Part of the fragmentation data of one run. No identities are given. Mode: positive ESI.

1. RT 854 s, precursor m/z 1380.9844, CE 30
197.818/0.05
577.520/1.00
578.521/0.15
676.561/0.06
690.798/0.07

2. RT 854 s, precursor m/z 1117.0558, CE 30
126.682/0.97
139.790/1.00
200.731/0.95
249.450/0.95
326.719/0.94

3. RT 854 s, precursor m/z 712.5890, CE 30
118.855/0.43
127.933/0.39
197.998/0.40
329.379/0.38
362.025/0.43
424.427/0.41
497.273/0.83
498.278/0.68
554.339/0.73
555.344/1.00
583.637/0.43
610.400/0.84
611.404/0.81
667.467/0.59

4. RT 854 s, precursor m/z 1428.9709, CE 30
190.805/0.83
1202.261/1.00

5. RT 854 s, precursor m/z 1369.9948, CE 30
439.201/0.05
495.266/0.56
496.269/0.04
551.329/0.84
552.332/0.05
607.391/1.00
608.394/0.07
663.453/0.89
664.458/0.06

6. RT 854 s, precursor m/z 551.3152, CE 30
327.078/0.06
383.140/0.27
439.203/0.65
440.206/0.05
495.265/1.00
496.269/0.08

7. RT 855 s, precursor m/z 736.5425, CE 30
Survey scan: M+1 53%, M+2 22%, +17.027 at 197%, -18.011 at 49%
435.111/0.35
495.266/1.00
551.329/0.97
607.391/0.70
663.458/0.42

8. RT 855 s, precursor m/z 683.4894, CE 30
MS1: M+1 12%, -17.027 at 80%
292.046/0.05
363.288/0.08
440.206/0.10
441.209/0.14
442.213/0.08
495.266/0.09
496.268/0.44
497.272/1.00
498.275/0.83
552.325/0.24
553.336/0.79
554.337/0.98
609.398/0.52
610.400/1.00
612.105/0.05
665.454/0.11
666.462/0.58

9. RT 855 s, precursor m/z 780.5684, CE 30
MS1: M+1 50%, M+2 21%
118.122/1.00

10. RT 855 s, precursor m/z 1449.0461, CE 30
184.074/1.00
1356.485/0.16

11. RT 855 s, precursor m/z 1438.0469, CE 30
149.078/0.07
184.073/1.00
317.117/0.07
364.108/0.07
397.871/0.09
623.779/0.07
649.536/0.07
850.972/0.07
1399.142/0.07

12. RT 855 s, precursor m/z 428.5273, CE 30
55.816/0.95
80.490/0.88
141.130/0.95
151.424/1.00
231.397/0.93

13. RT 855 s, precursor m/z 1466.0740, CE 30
184.073/1.00
358.952/0.27
592.396/0.32
893.382/0.29

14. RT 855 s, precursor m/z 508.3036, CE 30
72.044/0.89
73.407/0.79
101.279/0.99
116.560/0.87
163.937/1.00

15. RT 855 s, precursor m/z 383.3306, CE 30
101.042/0.21
111.850/0.20
306.098/0.22
340.232/0.24
340.285/0.21
383.332/1.00

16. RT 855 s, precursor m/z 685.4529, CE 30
361.272/0.71
363.289/1.00

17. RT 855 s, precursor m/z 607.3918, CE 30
383.141/0.07
384.144/0.06
439.203/0.21
440.206/0.33
495.265/0.38
496.269/1.00
497.272/0.03
551.328/0.06
552.331/0.31

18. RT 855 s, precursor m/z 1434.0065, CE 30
184.075/0.60
468.712/0.40
629.558/1.00
630.557/0.86
882.358/0.46

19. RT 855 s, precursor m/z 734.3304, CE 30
147.929/0.41
184.074/1.00
422.509/0.45
565.520/0.77

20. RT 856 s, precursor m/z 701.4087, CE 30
134.663/0.28
148.775/0.27
155.591/0.31
382.221/0.27
701.413/1.00

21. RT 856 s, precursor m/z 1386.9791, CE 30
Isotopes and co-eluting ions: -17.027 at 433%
148.081/0.50
446.347/0.53
495.266/0.78
551.330/1.00
552.333/0.71
607.394/0.67
725.405/0.64
909.290/0.60
1012.874/0.60

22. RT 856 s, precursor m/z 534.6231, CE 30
75.342/0.94
80.009/0.92
90.644/0.87
103.375/1.00
195.172/0.89
315.928/0.88
371.588/0.97

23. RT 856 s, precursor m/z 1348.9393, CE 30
685.435/1.00
686.438/0.98
687.443/0.07

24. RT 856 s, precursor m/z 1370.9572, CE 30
439.203/0.07
495.266/0.55
496.268/0.05
551.328/0.85
552.331/0.07
607.391/1.00
608.394/0.09
663.453/0.90
664.455/0.10

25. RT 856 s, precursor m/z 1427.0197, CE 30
159.860/0.89
486.419/0.89
1201.740/1.00

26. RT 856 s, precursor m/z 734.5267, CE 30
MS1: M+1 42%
80.491/0.34
565.521/1.00
605.549/0.43

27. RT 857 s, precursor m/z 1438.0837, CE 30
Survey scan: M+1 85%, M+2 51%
184.073/1.00
232.182/0.08
577.525/0.09
578.523/0.23
988.175/0.09

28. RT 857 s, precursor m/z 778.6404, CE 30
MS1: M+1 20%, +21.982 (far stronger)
86.096/0.04
116.143/0.13
184.073/1.00
185.076/0.34
186.078/0.23

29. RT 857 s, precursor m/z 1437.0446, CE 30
184.073/1.00
203.062/0.15
245.037/0.14
332.258/0.19
504.608/0.18
577.519/0.99
578.523/0.57
748.226/0.17

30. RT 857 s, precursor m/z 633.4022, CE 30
128.165/0.67
313.273/1.00
367.396/0.73
495.377/0.69

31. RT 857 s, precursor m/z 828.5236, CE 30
114.005/0.45
133.086/0.46
184.073/1.00
202.108/0.49
208.223/0.45
363.070/0.42

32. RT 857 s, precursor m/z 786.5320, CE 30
184.073/1.00

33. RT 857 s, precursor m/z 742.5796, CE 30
80.049/0.30
107.948/0.14
164.045/0.14
193.954/0.13
210.138/0.16
250.253/0.25
251.257/0.37
356.758/0.12
380.959/0.17
570.549/0.31
571.549/1.00

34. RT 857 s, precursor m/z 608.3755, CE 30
383.141/0.08
384.144/0.07
439.203/0.22
440.206/0.33
495.266/0.41
496.269/1.00
497.271/0.03
551.328/0.07
552.332/0.31

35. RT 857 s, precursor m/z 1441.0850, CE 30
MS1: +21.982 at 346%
184.074/1.00
184.974/0.45
202.987/0.43
261.217/0.38
591.371/0.48
635.755/0.54
779.399/0.47

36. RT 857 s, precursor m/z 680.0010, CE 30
439.205/0.09
495.266/0.90
495.359/0.03
551.328/1.00
607.390/0.74
607.511/0.03
663.453/0.29

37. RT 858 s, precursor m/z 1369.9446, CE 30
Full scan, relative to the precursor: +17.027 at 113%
254.098/0.05
397.084/0.04
495.267/0.62
551.328/0.93
607.392/1.00
663.453/0.87
1256.945/0.05

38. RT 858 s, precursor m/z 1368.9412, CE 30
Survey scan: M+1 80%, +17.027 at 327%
339.095/0.39
495.265/0.57
551.328/0.84
607.389/1.00
663.457/0.65
1046.401/0.38
1060.300/0.41

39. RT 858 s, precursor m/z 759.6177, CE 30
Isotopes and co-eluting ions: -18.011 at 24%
83.933/0.05
157.128/0.05
184.073/1.00
184.093/0.07
185.077/0.11
238.252/0.06
246.281/0.05
250.253/0.17
251.255/0.07
342.862/0.05
591.541/0.21

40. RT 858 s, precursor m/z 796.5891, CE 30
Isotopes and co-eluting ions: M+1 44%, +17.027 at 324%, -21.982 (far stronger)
86.096/0.16
146.982/0.14
184.074/0.47
614.545/0.36
615.551/1.00
616.561/0.07
738.542/0.15
739.546/0.83

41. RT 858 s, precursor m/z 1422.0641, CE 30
180.336/0.89
313.507/1.00
420.496/0.95
644.494/1.00

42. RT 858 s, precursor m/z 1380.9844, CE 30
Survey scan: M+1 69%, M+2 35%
165.626/0.21
175.957/0.21
577.521/1.00
578.526/0.60

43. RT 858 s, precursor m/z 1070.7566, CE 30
134.921/0.85
261.327/0.87
334.402/0.79
364.340/1.00
493.382/0.81
809.283/0.91
1043.597/0.95

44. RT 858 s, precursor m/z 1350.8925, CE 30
201.117/0.09
685.436/0.30
686.437/1.00
687.440/0.96
688.444/0.45
1143.415/0.12

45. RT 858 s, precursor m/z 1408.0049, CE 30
329.266/0.75
603.531/1.00
604.536/0.89
611.143/0.75
833.381/0.81

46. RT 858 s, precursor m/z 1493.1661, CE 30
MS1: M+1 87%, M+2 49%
184.073/1.00
775.617/0.04

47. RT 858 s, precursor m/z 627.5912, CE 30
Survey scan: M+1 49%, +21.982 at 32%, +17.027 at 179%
71.102/0.60
97.101/0.69
117.036/0.60
142.044/0.67
209.241/0.60
300.120/0.63
341.305/1.00
346.991/0.55
508.356/0.53

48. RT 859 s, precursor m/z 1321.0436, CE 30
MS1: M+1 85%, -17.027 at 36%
299.178/0.12
350.279/0.12
495.268/0.69
551.328/0.92
607.390/0.97
663.456/1.00

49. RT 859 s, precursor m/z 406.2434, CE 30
118.792/0.80
258.243/0.84
312.824/1.00
385.290/0.84

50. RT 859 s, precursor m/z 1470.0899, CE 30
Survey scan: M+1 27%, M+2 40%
577.518/1.00
578.518/0.69
611.540/0.78
612.541/0.88
840.667/0.50
1270.277/0.49

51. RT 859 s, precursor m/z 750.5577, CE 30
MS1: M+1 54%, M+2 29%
88.112/1.00

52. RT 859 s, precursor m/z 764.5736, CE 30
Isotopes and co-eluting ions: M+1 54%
102.128/1.00

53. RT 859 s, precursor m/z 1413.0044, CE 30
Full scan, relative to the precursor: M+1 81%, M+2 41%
804.860/0.88
873.760/1.00
924.631/0.86
1031.700/0.90
1114.126/0.89

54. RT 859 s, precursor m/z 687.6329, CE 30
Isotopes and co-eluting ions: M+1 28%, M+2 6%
113.059/1.00
173.080/0.38
210.970/0.15
220.979/0.15
227.925/0.18
263.213/0.16
325.276/0.19

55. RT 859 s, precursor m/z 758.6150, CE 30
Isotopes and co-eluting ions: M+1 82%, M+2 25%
184.073/1.00
238.252/0.04
250.253/0.20
268.265/0.03
560.542/0.04

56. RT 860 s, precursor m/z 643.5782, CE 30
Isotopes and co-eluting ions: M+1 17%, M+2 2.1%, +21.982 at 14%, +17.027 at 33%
83.049/0.40
83.085/0.39
89.060/0.68
97.101/0.65
113.059/1.00
114.063/0.60
131.071/0.38
133.086/0.78
173.081/0.34
205.869/0.39
387.652/0.35
397.697/0.40
412.140/0.38

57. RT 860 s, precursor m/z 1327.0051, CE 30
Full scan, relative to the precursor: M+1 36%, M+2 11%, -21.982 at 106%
439.204/0.03
447.849/0.03
495.264/0.20
496.272/0.10
551.329/0.17
552.331/0.06
607.391/0.07
608.393/0.08
641.677/0.03
663.429/0.05
663.556/0.50
664.560/0.48
685.289/0.07
685.435/1.00
685.581/0.06
686.438/0.99
687.443/0.07

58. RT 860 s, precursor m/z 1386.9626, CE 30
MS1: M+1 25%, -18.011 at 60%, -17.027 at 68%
158.338/0.88
170.367/0.83
175.669/0.81
603.531/1.00
718.831/0.96

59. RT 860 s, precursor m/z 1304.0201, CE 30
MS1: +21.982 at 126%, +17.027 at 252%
184.016/0.05
439.204/0.11
495.265/0.68
496.272/0.33
551.327/0.65
552.330/0.42
553.320/0.05
607.391/0.54
608.394/0.36
663.558/1.00
664.450/0.14
664.568/0.49
1043.660/0.06

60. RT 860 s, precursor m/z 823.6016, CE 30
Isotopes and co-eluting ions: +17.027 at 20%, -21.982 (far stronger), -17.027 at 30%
86.096/0.16
129.151/0.05
146.982/0.89
184.073/1.00
271.838/0.04
617.546/0.10
618.551/0.27
639.538/0.11
640.533/0.49
763.516/0.12
764.530/0.25
823.594/0.22

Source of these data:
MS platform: Thermo Orbitrap ID-X Tribrid
Study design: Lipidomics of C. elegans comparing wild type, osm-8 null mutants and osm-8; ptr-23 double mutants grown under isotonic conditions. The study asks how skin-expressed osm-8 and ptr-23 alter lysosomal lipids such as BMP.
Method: positive mode lipidomics, C18
Run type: pooled QC
Sample: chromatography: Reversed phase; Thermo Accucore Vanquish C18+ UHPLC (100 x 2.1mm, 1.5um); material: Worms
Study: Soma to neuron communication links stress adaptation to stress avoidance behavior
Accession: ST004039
